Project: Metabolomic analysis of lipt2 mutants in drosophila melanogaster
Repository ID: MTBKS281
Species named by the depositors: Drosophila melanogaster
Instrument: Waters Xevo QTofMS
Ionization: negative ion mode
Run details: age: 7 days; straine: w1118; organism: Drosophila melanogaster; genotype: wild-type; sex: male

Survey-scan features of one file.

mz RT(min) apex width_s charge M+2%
71.014 16.05 5.1e0 5 - -
681.516 16.06 3.2e1 18 1 -
269.245 16.06 2.0e1 6 - -
773.491 16.06 1.9e1 4 - -
747.444 16.06 1.6e1 5 - -
129.022 16.06 9.1e0 6 - -
926.438 16.06 7.0e0 4 - -
591.274 16.07 3.9e1 8 - -
796.592 16.07 3.9e1 24 - -
637.427 16.07 2.5e1 7 - -
739.585 16.07 1.7e1 4 - -
621.457 16.07 1.6e1 12 - -
179.053 16.07 1.0e1 6 - -
409.408 16.07 9.1e0 6 - -
137.036 16.08 1.4e1 4 - -
128.034 16.09 3.3e1 51 - -
204.090 16.09 3.3e1 9 - -
391.288 16.09 2.4e1 12 - -
755.553 16.09 1.9e1 8 - -
148.025 16.09 1.6e1 6 - -
437.117 16.09 6.1e0 8 - -
735.421 16.11 3.0e1 9 - -
162.981 16.11 1.6e1 6 - -
137.893 16.11 1.6e1 20 - -
825.416 16.11 1.4e1 6 - -
824.425 16.11 9.1e0 6 - -
91.001 16.11 7.1e0 6 - -
535.375 16.12 3.0e1 9 - -
620.464 16.12 2.3e1 4 - -
155.863 16.12 2.1e1 11 - -
945.616 16.12 1.4e1 4 - -
842.354 16.12 8.4e0 5 - -
377.085 16.12 8.1e0 11 - -
84.008 16.12 6.1e0 5 - -
955.710 16.13 1.2e1 4 - -
228.873 16.13 9.1e0 4 - -
179.051 16.13 8.9e0 8 - -
946.601 16.13 6.5e0 7 - -
866.444 16.14 1.2e1 8 - -
501.379 16.15 3.6e1 3 - -
592.287 16.15 2.9e1 7 - -
155.866 16.15 2.1e1 8 - -
643.418 16.15 2.0e1 13 - -
733.365 16.15 1.7e1 6 - -
492.366 16.15 1.3e1 8 - -
152.877 16.15 1.1e1 9 - -
94.928 16.15 7.1e0 6 - -
760.499 16.16 3.9e1 5 - -
703.414 16.16 3.8e1 8 - -
563.405 16.16 2.5e1 6 - -
119.035 16.16 2.3e1 8 - -
296.073 16.16 1.9e1 6 - -
311.297 16.16 1.6e1 8 - -
201.863 16.16 1.4e1 8 - -
664.428 16.18 3.8e1 6 - -
619.461 16.18 3.5e1 12 - -
204.087 16.18 3.3e1 6 - -
132.868 16.18 3.1e1 5 - -
168.990 16.18 3.1e1 18 - -
705.561 16.18 3.0e1 13 - -
637.417 16.18 2.8e1 8 - -
537.359 16.18 2.2e1 6 - -
97.965 16.18 1.9e1 24 - -
180.035 16.18 1.1e1 8 - -
201.037 16.18 1.0e1 3 - -
893.681 16.18 9.1e0 8 - -
203.099 16.18 8.8e0 4 - -
153.870 16.19 3.9e1 11 - -
577.416 16.19 3.4e1 27 - -
771.365 16.19 3.0e1 10 - -
741.567 16.19 2.9e1 6 - -
823.408 16.19 2.3e1 10 - -
417.322 16.19 2.3e1 10 - -
825.397 16.19 1.8e1 4 - -
665.451 16.19 1.6e1 4 - -
217.046 16.20 4.0e1 7 - -
777.592 16.20 2.4e1 13 - -
269.245 16.20 2.3e1 5 - -
643.408 16.20 2.1e1 9 - -
717.584 16.20 1.9e1 8 - -
200.172 16.20 1.6e1 12 - -
115.922 16.20 1.1e1 8 - -
142.023 16.20 6.1e0 6 - -
231.871 16.21 1.7e1 8 - -
228.206 16.21 1.2e1 6 - -
96.963 16.21 8.1e0 10 - -
947.622 16.21 6.7e0 6 - -
747.486 16.22 3.2e1 5 - -
309.171 16.22 1.5e1 5 - -
118.995 16.22 1.2e1 10 - -
805.619 16.24 3.5e1 22 - -
524.340 16.24 3.3e1 5 - -
132.941 16.24 3.0e1 7 - -
745.437 16.24 2.8e1 8 - -
716.567 16.24 2.4e1 3 - -
367.365 16.24 1.2e1 8 - -
115.007 16.24 1.1e1 6 - -
298.073 16.24 9.1e0 5 - -
182.988 16.24 8.1e0 5 - -
164.023 16.25 2.3e1 6 - -
90.028 16.25 2.3e1 33 - -
798.594 16.25 2.3e1 4 - -
621.451 16.25 2.3e1 6 1 -
181.072 16.25 1.9e1 4 - -
137.033 16.25 1.7e1 10 - -
124.989 16.25 1.6e1 5 - -
553.371 16.25 1.3e1 6 - -
201.859 16.25 1.1e1 6 - -
221.091 16.25 6.1e0 8 - -
820.632 16.26 3.5e1 17 - -
592.286 16.26 3.5e1 6 - -
523.323 16.26 3.5e1 4 - -
212.979 16.26 3.4e1 41 - -
499.319 16.26 3.2e1 5 - -
705.549 16.26 3.1e1 4 - -
157.000 16.26 2.6e1 9 - -
549.355 16.26 2.5e1 4 - -
921.681 16.26 2.2e1 11 - -
293.178 16.26 1.3e1 7 - -
550.368 16.26 1.3e1 4 - -
605.446 16.27 3.2e1 34 - -
339.221 16.27 3.0e1 6 - -
535.374 16.27 2.5e1 8 - -
767.546 16.27 2.3e1 7 - -
755.551 16.27 2.1e1 7 - -
265.145 16.27 1.9e1 8 - -
265.149 16.28 2.7e1 6 - -
698.444 16.28 2.1e1 11 - -
826.413 16.28 1.0e1 8 - -
99.962 16.28 7.1e0 17 - -
377.079 16.28 7.1e0 5 - -
822.615 16.29 3.7e1 39 1 -
387.270 16.31 3.4e1 11 - -
754.551 16.31 1.8e1 6 - -
323.220 16.31 1.4e1 5 - -
115.004 16.31 1.3e1 8 - -
84.011 16.31 1.1e1 8 - -
891.581 16.32 3.4e1 4 - -
849.530 16.32 2.4e1 7 - -
405.301 16.32 1.9e1 10 - -
946.614 16.32 1.0e1 5 - -
637.428 16.33 2.5e1 13 - -
143.110 16.33 1.3e1 8 - -
929.830 16.33 1.0e1 4 - -
365.343 16.34 2.8e1 6 - -
677.383 16.34 2.6e1 6 - -
492.369 16.34 2.5e1 11 - -
638.420 16.34 1.8e1 7 - -
747.465 16.34 1.2e1 6 - -
308.235 16.35 3.3e1 6 - -
119.032 16.35 2.8e1 9 - -
157.008 16.35 2.1e1 6 - -
706.564 16.35 1.4e1 5 - -
115.918 16.35 9.1e0 7 - -
179.056 16.35 8.1e0 6 - -
87.047 16.35 6.1e0 6 - -
767.574 16.36 3.7e1 7 - -
664.425 16.36 2.6e1 7 - -
768.561 16.36 1.6e1 6 - -
955.653 16.38 3.4e1 3 - -
705.541 16.38 3.3e1 9 - -
919.651 16.38 2.9e1 4 - -
282.249 16.38 2.8e1 14 - -
920.680 16.38 2.7e1 4 - -
535.382 16.38 2.5e1 10 - -
691.540 16.38 2.3e1 7 - -
798.579 16.38 2.0e1 15 - -
869.642 16.38 1.7e1 6 - -
824.400 16.38 1.6e1 13 - -
483.317 16.38 1.5e1 5 - -
763.584 16.38 1.4e1 5 - -
579.409 16.38 1.0e1 6 - -
693.583 16.39 2.4e1 5 - -
589.286 16.39 2.1e1 6 - -
91.005 16.39 1.3e1 6 - -
989.636 16.39 8.2e0 4 - -
339.235 16.40 3.0e1 5 - -
417.325 16.40 2.0e1 8 - -
698.433 16.40 1.9e1 6 - -
806.642 16.40 1.6e1 6 - -
91.002 16.40 9.8e0 16 - -
771.371 16.41 3.2e1 7 - -
499.313 16.41 1.8e1 6 - -
219.044 16.41 1.7e1 4 - -
236.081 16.41 1.2e1 6 - -
148.024 16.42 3.0e1 12 - -
825.418 16.42 2.1e1 6 - -
684.430 16.42 2.0e1 9 - -
867.451 16.42 1.8e1 9 - -
92.929 16.42 1.6e1 15 - -
689.410 16.42 1.1e1 9 - -
201.038 16.42 9.1e0 9 - -
596.425 16.42 8.1e0 5 - -
755.540 16.43 3.1e1 20 - -
703.390 16.43 2.6e1 8 - -
682.520 16.43 1.6e1 19 - -
234.005 16.43 1.3e1 8 - -
849.656 16.43 7.1e0 7 - -
142.974 16.43 6.2e0 9 - -
727.441 16.46 2.6e1 15 - -
902.576 16.46 2.6e1 10 - -
747.432 16.46 2.2e1 6 - -
277.212 16.46 1.8e1 5 - -
865.449 16.46 1.8e1 11 - -
146.977 16.46 1.5e1 9 - -
155.870 16.46 1.4e1 4 - -
202.860 16.46 8.3e0 9 - -
703.408 16.47 3.8e1 7 - -
132.863 16.47 9.2e0 5 - -
71.013 16.47 9.1e0 6 - -
168.990 16.48 3.4e1 28 - -
387.275 16.48 3.3e1 7 - -
132.946 16.48 3.2e1 6 - -
521.361 16.48 2.3e1 8 - -
265.148 16.48 1.6e1 9 - -
391.284 16.48 1.5e1 8 - -
681.514 16.49 3.9e1 10 - -
759.509 16.49 2.8e1 7 - -
198.865 16.49 1.0e1 11 - -
946.617 16.49 7.5e0 5 - -
204.092 16.50 2.7e1 12 - -
754.558 16.50 2.4e1 4 - -
241.215 16.50 1.9e1 10 - -
903.585 16.50 1.5e1 6 - -
806.625 16.50 1.5e1 7 - -
232.880 16.50 1.2e1 6 - -
96.963 16.50 1.1e1 22 - -
152.888 16.50 1.1e1 3 - -
267.234 16.50 9.1e0 6 - -
298.066 16.50 9.1e0 7 - -
143.034 16.50 6.1e0 6 - -
865.467 16.52 2.0e1 11 - -
901.584 16.52 1.9e1 8 - -
621.447 16.52 1.8e1 5 - -
831.414 16.52 1.4e1 3 - -
277.220 16.53 2.3e1 8 - -
157.003 16.53 2.1e1 4 - -
162.978 16.53 1.6e1 8 - -
201.856 16.53 1.5e1 5 - -
118.992 16.53 1.3e1 8 - -
855.542 16.53 9.6e0 6 - -
181.071 16.54 2.3e1 25 - -
737.433 16.54 1.8e1 7 - -
826.395 16.54 1.3e1 14 - -
94.928 16.54 1.3e1 4 - -
578.415 16.54 1.2e1 4 - -
904.588 16.54 8.1e0 5 - -
681.506 16.55 3.6e1 5 - -
171.103 16.55 8.1e0 5 - -
74.939 16.55 7.1e0 25 - -
891.580 16.56 3.8e1 19 - -
637.416 16.56 1.5e1 6 - -
155.870 16.56 1.3e1 5 - -
867.629 16.56 1.0e1 4 - -
926.450 16.56 7.7e0 6 - -
228.205 16.56 6.2e0 8 - -
771.361 16.57 2.8e1 11 - -
119.034 16.57 2.5e1 15 - -
702.411 16.57 2.1e1 5 - -
849.522 16.57 1.8e1 8 - -
719.503 16.57 1.8e1 4 - -
955.757 16.57 1.5e1 6 - -
708.481 16.59 2.6e1 6 - -
684.430 16.59 2.2e1 8 - -
736.465 16.59 1.9e1 5 - -
323.219 16.59 1.4e1 13 - -
353.348 16.59 1.2e1 7 - -
780.584 16.60 2.4e1 4 - -
638.422 16.60 1.0e1 6 - -
145.056 16.60 9.1e0 8 - -
164.022 16.61 3.8e1 34 - -
746.454 16.61 2.7e1 8 - -
901.584 16.61 2.3e1 4 1 -
137.890 16.61 1.4e1 8 - -
621.450 16.61 1.4e1 6 - -
687.415 16.61 9.6e0 4 - -
919.405 16.61 6.1e0 8 - -
987.648 16.62 9.4e0 11 - -
128.036 16.63 3.1e1 8 - -
823.618 16.63 2.0e1 10 - -
252.877 16.63 7.1e0 7 - -
865.458 16.64 1.8e1 3 1 -
171.098 16.64 1.6e1 8 - -
254.226 16.64 1.3e1 6 - -
115.921 16.64 1.2e1 8 - -
753.544 16.66 3.6e1 5 1 -
755.525 16.66 3.5e1 10 - -
521.353 16.66 2.0e1 4 - -
155.864 16.66 1.5e1 11 - -
391.289 16.66 1.4e1 7 - -
201.860 16.66 1.3e1 6 - -
215.036 16.66 1.1e1 6 - -
132.944 16.67 2.9e1 15 - -
421.226 16.67 2.7e1 8 - -
227.116 16.67 2.0e1 18 - -
90.027 16.67 1.9e1 26 - -
439.238 16.67 1.3e1 7 - -
463.276 16.67 9.6e0 6 - -
200.095 16.68 3.3e1 7 - -
282.253 16.68 2.8e1 7 - -
770.563 16.68 1.6e1 6 - -
423.424 16.68 1.1e1 9 - -
607.446 16.68 9.7e0 8 - -
91.006 16.68 9.1e0 12 - -
705.556 16.69 2.8e1 13 - -
200.175 16.69 2.1e1 15 - -
311.292 16.69 1.9e1 6 - -
265.152 16.69 1.4e1 8 - -
309.173 16.69 1.2e1 6 - -
911.689 16.69 7.0e0 8 - -
128.955 16.70 3.3e1 4 - -
153.871 16.70 2.3e1 5 - -
781.588 16.70 2.3e1 7 - -
339.229 16.70 2.2e1 8 - -
825.414 16.70 2.1e1 9 1 -
687.426 16.70 1.3e1 6 - -
983.750 16.70 8.8e0 6 - -
563.391 16.71 3.3e1 14 - -
296.073 16.71 2.7e1 11 - -
957.642 16.71 2.4e1 3 - -
691.544 16.71 1.9e1 4 1 -
631.476 16.71 1.6e1 6 - -
945.621 16.71 1.3e1 4 - -
537.367 16.71 1.2e1 7 - -
744.603 16.73 3.9e1 5 - -
956.661 16.73 3.3e1 6 - -
820.648 16.73 3.2e1 10 - -
535.370 16.73 2.1e1 15 - -
806.619 16.73 2.0e1 3 - -
269.248 16.73 1.9e1 15 - -
90.031 16.73 1.7e1 10 - -
285.267 16.73 1.6e1 6 - -
742.577 16.73 1.3e1 6 - -
740.605 16.73 1.3e1 6 - -
300.021 16.73 1.2e1 12 - -
299.241 16.73 1.0e1 6 - -
539.496 16.73 8.1e0 7 - -
401.945 16.73 8.1e0 5 - -
87.045 16.73 6.1e0 6 - -
308.231 16.74 3.3e1 6 - -
661.428 16.74 2.2e1 9 - -
958.631 16.74 2.1e1 3 - -
404.268 16.74 1.6e1 7 - -
849.524 16.74 1.3e1 4 - -
827.691 16.74 1.0e1 5 - -
551.356 16.74 9.5e0 11 - -
143.110 16.74 5.1e0 5 - -
521.347 16.75 2.1e1 6 - -
747.455 16.75 1.6e1 6 - -
228.878 16.75 7.1e0 5 - -
703.406 16.76 2.5e1 6 - -
204.091 16.76 2.4e1 9 - -
637.427 16.76 1.8e1 10 - -
684.418 16.76 1.6e1 5 - -
751.360 16.76 1.5e1 6 - -
439.115 16.76 6.1e0 8 - -
922.702 16.76 5.4e0 5 - -
702.419 16.77 2.1e1 7 - -
564.402 16.77 1.6e1 8 - -
200.170 16.77 1.3e1 7 - -
756.386 16.77 1.1e1 4 - -
753.559 16.78 3.2e1 6 - -
821.633 16.78 2.0e1 6 - -
691.534 16.78 1.9e1 11 - -
579.383 16.78 1.8e1 8 - -
267.230 16.78 1.5e1 9 - -
933.742 16.78 7.8e0 6 - -
901.581 16.80 3.5e1 4 - -
181.066 16.80 1.6e1 8 - -
706.569 16.80 1.4e1 5 - -
257.240 16.80 1.2e1 8 - -
778.598 16.80 9.9e0 10 - -
182.993 16.80 6.1e0 8 - -
393.376 16.80 5.1e0 6 - -
902.567 16.81 3.7e1 6 - -
822.625 16.81 3.0e1 8 - -
733.362 16.81 1.5e1 5 - -
883.379 16.81 1.0e1 3 - -
228.200 16.81 7.6e0 10 - -
605.446 16.82 3.5e1 23 - -
148.029 16.82 2.5e1 6 - -
698.423 16.82 2.3e1 5 - -
704.389 16.82 1.3e1 11 - -
787.467 16.82 1.2e1 15 - -
110.973 16.82 1.2e1 6 - -
128.950 16.83 3.4e1 15 - -
760.519 16.83 2.9e1 6 - -
421.235 16.83 2.4e1 5 - -
146.980 16.83 1.6e1 4 - -
744.614 16.83 1.5e1 6 - -
987.646 16.83 9.2e0 6 - -
339.225 16.84 3.0e1 8 - -
737.447 16.84 2.6e1 6 - -
727.444 16.84 1.9e1 13 1 -
94.930 16.84 1.3e1 7 - -
148.025 16.85 3.2e1 20 - -
623.473 16.85 1.9e1 7 - -
137.890 16.85 1.8e1 6 - -
137.035 16.85 1.7e1 15 - -
119.948 16.85 8.1e0 6 - -
